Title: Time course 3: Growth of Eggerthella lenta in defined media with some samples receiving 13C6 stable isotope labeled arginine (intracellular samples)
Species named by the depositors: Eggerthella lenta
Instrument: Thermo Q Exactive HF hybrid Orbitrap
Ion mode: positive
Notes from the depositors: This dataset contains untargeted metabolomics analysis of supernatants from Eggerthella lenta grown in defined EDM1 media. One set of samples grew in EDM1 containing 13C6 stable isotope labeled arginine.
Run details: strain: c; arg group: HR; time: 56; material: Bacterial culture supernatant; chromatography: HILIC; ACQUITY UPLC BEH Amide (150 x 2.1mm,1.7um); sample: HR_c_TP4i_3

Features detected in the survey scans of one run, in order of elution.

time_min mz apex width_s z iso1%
1.20 176.960 1.1e5 6 - -
1.20 235.026 9.6e4 3 - -
1.20 94.065 6.1e4 4 - -
1.21 144.989 3.1e5 14 - -
1.21 125.972 2.3e5 66 - -
1.21 182.971 1.7e5 7 - -
1.21 437.797 1.5e5 5 - -
1.21 214.060 1.5e5 5 - -
1.21 97.973 1.3e5 9 - -
1.21 147.952 1.1e5 11 - -
1.21 245.866 7.2e4 8 - -
1.21 90.507 5.5e4 4 - -
1.22 99.512 3.9e5 42 - -
1.22 306.902 1.7e5 6 - -
1.22 87.004 1.6e5 5 - -
1.22 276.897 1.2e5 5 - -
1.22 410.804 9.4e4 6 - -
1.23 232.006 4.5e5 2 - -
1.23 122.964 1.4e5 5 - -
1.23 201.976 1.3e5 8 - -
1.23 160.970 1.3e5 19 - -
1.23 98.014 1.3e5 4 - -
1.23 336.803 1.2e5 8 - -
1.23 404.817 1.2e5 6 - -
1.23 197.980 1.2e5 8 - -
1.23 174.128 1.2e5 47 - -
1.23 109.023 9.5e4 6 - -
1.23 104.959 9.3e4 11 - -
1.23 247.864 7.8e4 6 - -
1.23 82.228 6.8e4 5 - -
1.23 293.883 6.3e4 4 - -
1.23 283.898 6.1e4 4 - -
1.23 116.974 5.7e4 4 - -
1.24 200.996 5.8e5 7 - -
1.24 100.932 5.2e5 36 - -
1.24 128.951 5.1e5 25 - -
1.24 359.947 5.0e5 3 - -
1.24 141.952 4.5e5 16 - -
1.24 142.991 4.4e5 58 - -
1.24 464.723 3.8e5 5 1 20
